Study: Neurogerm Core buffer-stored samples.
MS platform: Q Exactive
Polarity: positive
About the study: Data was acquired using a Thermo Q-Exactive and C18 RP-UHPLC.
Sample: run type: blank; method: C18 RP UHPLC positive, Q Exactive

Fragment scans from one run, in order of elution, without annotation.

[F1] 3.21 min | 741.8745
mz,intensity
62.982,14
90.977,51
121.099,3
129.988,98
131.160,3
158.964,53
197.975,26
198.956,5
226.951,80
265.962,100
272.873,3
333.949,5
362.925,5
401.937,6
560.883,4

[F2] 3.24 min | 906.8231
mz,intensity
90.977,33
129.987,5
158.964,56
213.018,4
226.951,100
362.926,22
380.913,5
430.911,16
721.462,4

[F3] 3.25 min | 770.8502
mz,intensity
90.977,47
158.964,61
226.952,100
252.109,2
287.073,2
294.939,4
362.927,18
430.912,3
575.214,2

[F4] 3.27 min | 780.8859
mz,intensity
54.912,5
62.982,11
66.948,6
90.977,27
101.083,6
125.969,6
129.988,100
158.964,26
197.975,9
226.951,50
236.987,7
262.716,6
265.963,48
289.162,7
304.973,12
766.695,9

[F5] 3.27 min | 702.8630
mz,intensity
90.977,54
158.964,61
226.952,100
294.938,5
362.926,12
430.912,2

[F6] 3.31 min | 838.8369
mz,intensity
59.050,6
63.086,3
82.015,3
90.977,51
158.964,67
226.930,4
226.951,100
294.937,4
362.927,19
377.671,4
430.913,18
689.356,4
815.208,5

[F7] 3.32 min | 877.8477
mz,intensity
90.977,42
129.988,55
158.964,56
197.975,10
205.781,7
221.276,7
224.982,7
226.951,79
265.962,100
401.938,12

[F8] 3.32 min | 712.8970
mz,intensity
60.032,4
62.982,7
64.978,4
69.055,4
90.977,41
129.988,100
158.964,23
176.800,4
195.893,4
197.975,9
205.857,5
226.952,27
236.985,9
265.962,65
304.973,33
458.466,5
546.759,5
568.148,5
698.217,5

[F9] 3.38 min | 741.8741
mz,intensity
62.982,4
90.977,49
129.987,88
145.186,3
158.964,44
197.975,23
198.957,3
226.952,62
230.194,3
265.962,100
294.940,3
297.295,3
401.935,5
527.169,3
595.880,3

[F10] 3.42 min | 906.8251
mz,intensity
71.932,4
90.977,35
129.988,5
158.964,45
215.194,5
216.156,4
217.775,4
226.952,100
362.927,19
430.914,8
502.201,4

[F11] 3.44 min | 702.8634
mz,intensity
90.977,51
129.987,2
158.964,59
226.952,100
294.937,4
362.926,16
430.915,4

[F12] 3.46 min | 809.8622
mz,intensity
57.983,3
90.977,49
129.988,85
158.964,51
197.975,22
226.952,75
265.962,100
328.895,4
344.158,4
389.762,5
401.938,9
457.131,4
472.800,5
504.740,4

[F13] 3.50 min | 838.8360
mz,intensity
61.048,2
90.977,45
116.063,2
129.988,3
131.999,2
158.964,58
213.921,2
226.952,100
265.961,4
294.939,4
317.997,3
362.926,16
421.095,3
421.226,3
430.912,5
445.175,3

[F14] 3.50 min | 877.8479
mz,intensity
62.982,8
64.978,6
90.977,46
129.987,68
158.964,65
160.179,6
194.953,6
197.975,15
226.952,100
265.962,91
375.385,7
401.936,31
506.551,6
631.446,7
782.900,7

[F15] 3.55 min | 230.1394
mz,intensity
90.977,6
95.949,3
148.087,23
148.993,6
160.012,3
162.997,12
176.020,3
194.810,3
230.140,100

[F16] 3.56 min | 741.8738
mz,intensity
62.982,9
64.978,3
90.977,43
99.100,2
113.896,2
121.141,2
129.987,72
142.059,3
158.964,48
197.975,26
226.952,71
265.962,100
266.964,3
294.938,4
362.925,3
401.935,5

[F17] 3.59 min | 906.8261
mz,intensity
79.878,3
90.977,39
158.964,53
226.952,100
362.928,19
430.912,14
443.964,4

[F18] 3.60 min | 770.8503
mz,intensity
90.977,49
158.964,58
226.951,100
294.935,3
362.927,21
430.913,6

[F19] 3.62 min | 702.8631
mz,intensity
90.977,49
158.964,59
226.952,100
294.939,3
362.925,14

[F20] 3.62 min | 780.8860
mz,intensity
62.982,6
90.977,41
107.081,6
129.988,100
158.964,23
197.975,23
223.882,5
226.952,12
265.962,78
304.973,28

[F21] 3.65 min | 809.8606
mz,intensity
62.982,7
90.977,53
107.118,4
129.988,76
158.964,58
197.975,28
226.951,82
265.962,100
362.927,9
401.938,18
608.538,4
795.409,5

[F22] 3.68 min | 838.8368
mz,intensity
90.977,43
129.988,3
142.040,2
158.964,53
226.952,100
362.883,3
362.924,17
430.917,4
469.260,3
470.105,2
476.963,2
516.676,3
516.757,2
548.982,2
747.880,2
754.679,2

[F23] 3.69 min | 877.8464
mz,intensity
55.936,4
62.982,6
79.895,5
90.977,47
129.988,91
154.842,5
158.964,62
179.890,5
197.973,6
226.114,5
226.952,80
265.962,100
362.925,10
401.935,18
434.056,5

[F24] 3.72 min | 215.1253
mz,intensity
62.982,10
76.921,4
88.076,6
107.967,7
129.988,10
215.125,100

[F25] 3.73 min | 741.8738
mz,intensity
62.982,6
85.052,2
90.977,50
129.987,92
158.964,48
197.974,21
226.951,69
265.962,100
294.937,4
344.352,3
362.926,4
401.934,5
634.367,3

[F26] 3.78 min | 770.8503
mz,intensity
90.977,43
158.964,49
226.952,100
294.938,4
362.927,15
430.915,5

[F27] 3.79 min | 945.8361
mz,intensity
89.049,6
90.977,50
96.894,6
129.988,65
131.174,5
142.100,7
158.964,50
197.975,13
226.951,100
265.962,100
362.926,12
585.920,7

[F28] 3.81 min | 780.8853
mz,intensity
62.982,6
90.977,23
129.987,100
133.910,6
158.964,12
181.035,6
197.975,14
226.952,39
265.962,82
304.972,28
405.495,7
675.716,7

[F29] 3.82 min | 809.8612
mz,intensity
62.982,7
90.977,55
129.988,90
158.964,65
197.974,26
226.930,5
226.951,89
241.874,4
265.962,100
271.306,4
362.927,5
401.936,19

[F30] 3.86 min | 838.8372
mz,intensity
90.977,38
158.964,52
226.952,100
294.939,3
362.926,18
409.719,2
430.914,9
796.647,2

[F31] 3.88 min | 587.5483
mz,intensity
54.912,5
129.987,8
137.865,7
140.975,6
192.019,7
266.288,7
496.004,10
519.261,9
587.550,100

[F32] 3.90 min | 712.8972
mz,intensity
62.982,5
90.977,31
125.973,4
129.988,100
130.974,4
144.033,4
155.125,4
158.964,23
194.205,4
197.974,17
226.951,32
236.985,8
265.962,62
304.973,23

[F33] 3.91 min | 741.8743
mz,intensity
62.982,10
90.977,47
117.891,3
129.988,93
158.964,53
185.801,2
197.975,28
198.956,3
226.952,89
265.962,100
280.274,2
362.925,5
401.937,11

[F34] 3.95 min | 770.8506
mz,intensity
90.977,52
129.987,2
158.964,59
226.952,100
294.937,4
362.926,16
430.913,5

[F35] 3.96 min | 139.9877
mz,intensity
57.935,7
71.083,7
98.096,7
98.961,7
99.081,7
100.076,13
116.972,100
121.040,10
125.023,14
139.988,10

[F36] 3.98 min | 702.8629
mz,intensity
90.977,49
158.964,57
226.952,100
294.939,5
362.926,15
430.914,2

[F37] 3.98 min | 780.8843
mz,intensity
72.980,5
90.977,31
98.108,5
110.843,5
113.087,6
117.879,5
128.930,6
129.988,100
146.090,6
158.964,40
197.975,33
226.952,25
265.962,82
304.973,38

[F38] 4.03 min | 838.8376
mz,intensity
90.977,44
158.964,54
226.951,100
294.937,3
362.925,17
430.913,14

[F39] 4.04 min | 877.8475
mz,intensity
62.982,5
66.034,4
90.977,55
129.987,70
158.964,64
197.975,21
198.959,6
226.952,97
265.962,100
279.245,6
362.927,8
397.470,6
398.157,6
401.935,8
469.927,7
768.293,6
771.592,7

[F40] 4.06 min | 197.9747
mz,intensity
62.982,100
90.977,8
129.988,94
158.154,5

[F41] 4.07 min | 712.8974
mz,intensity
62.982,8
64.978,5
90.976,40
120.927,5
129.987,100
158.964,22
174.165,4
197.974,16
226.951,41
236.985,7
265.962,72
304.973,33
460.273,5
672.049,6

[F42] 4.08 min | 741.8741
mz,intensity
62.982,10
90.977,59
98.093,2
129.988,93
158.964,57
197.974,30
198.956,4
226.952,76
265.962,100
362.927,4
401.937,4

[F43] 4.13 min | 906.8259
mz,intensity
90.977,33
158.964,49
226.952,100
357.136,2
362.927,19
430.917,12

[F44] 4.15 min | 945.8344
mz,intensity
58.905,5
62.982,6
70.881,5
72.959,6
90.977,74
129.988,69
158.964,63
197.975,27
226.952,100
248.781,7
265.962,100
362.926,7
401.938,26
469.925,9
885.268,8

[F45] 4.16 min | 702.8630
mz,intensity
90.977,51
158.964,54
226.952,100
227.956,2
294.939,6
362.927,13
430.914,2

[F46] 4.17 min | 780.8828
mz,intensity
90.977,36
129.988,100
158.964,25
177.828,6
181.148,6
197.975,26
226.952,28
265.962,61
270.239,6
304.972,27
305.231,6
353.007,8
390.998,7
400.199,6
535.088,6
539.695,7
660.524,7

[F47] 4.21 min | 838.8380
mz,intensity
90.977,41
158.964,51
226.951,100
294.938,5
362.926,20
430.915,11

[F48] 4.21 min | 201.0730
mz,intensity
64.978,9
69.056,3
90.977,100
91.980,5
101.866,4
108.008,4
114.055,8
158.964,5
159.157,15
201.073,63

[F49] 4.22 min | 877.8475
mz,intensity
62.982,8
90.977,60
91.924,4
129.988,69
149.937,5
158.964,44
197.975,17
226.952,100
265.962,75
343.389,4
362.924,8
401.936,19
422.250,5
430.912,6
627.156,6

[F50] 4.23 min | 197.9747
mz,intensity
62.982,100
90.976,6
129.988,82
158.154,6

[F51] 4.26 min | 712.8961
mz,intensity
62.982,7
90.977,30
129.988,100
147.935,5
154.882,5
158.964,19
197.974,24
226.952,19
236.985,8
265.962,65
297.821,5
304.973,29
511.202,6
529.345,6
653.118,5

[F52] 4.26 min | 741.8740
mz,intensity
62.982,13
90.977,53
129.988,84
158.964,47
197.975,26
198.957,4
226.952,75
265.962,100
362.927,2
401.937,10
727.238,2

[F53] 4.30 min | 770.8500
mz,intensity
90.977,45
158.964,61
226.952,100
294.938,5
362.927,18
430.913,5

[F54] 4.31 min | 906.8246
mz,intensity
90.977,36
158.964,45
226.952,100
294.939,3
362.927,14
430.913,12
847.229,2

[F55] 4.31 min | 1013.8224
mz,intensity
57.087,6
62.982,9
90.977,58
95.014,7
129.988,56
158.964,47
197.976,11
226.952,100
265.962,85
362.929,11
392.818,10
401.937,9
421.224,8
430.911,9
743.920,8

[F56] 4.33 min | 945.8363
mz,intensity
50.066,5
62.982,4
90.977,46
106.012,5
129.987,61
158.964,66
180.093,7
197.975,21
198.955,5
219.029,6
226.951,96
265.962,100
401.940,8
430.917,7

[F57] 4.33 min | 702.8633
mz,intensity
90.977,56
158.964,61
226.952,100
294.939,5
362.927,14
430.914,3

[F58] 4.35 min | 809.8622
mz,intensity
62.982,4
70.016,3
90.976,58
112.905,4
126.137,3
129.987,100
147.912,3
158.964,63
197.976,26
226.951,92
265.962,95
266.964,5
362.927,6
401.937,16
407.761,3
652.995,4

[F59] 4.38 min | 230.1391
mz,intensity
62.985,4
148.086,26
148.993,7
162.997,15
184.889,4
192.848,4
230.140,100

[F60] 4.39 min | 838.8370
mz,intensity
90.977,36
158.964,52
226.952,100
294.939,6
362.926,14
430.914,11
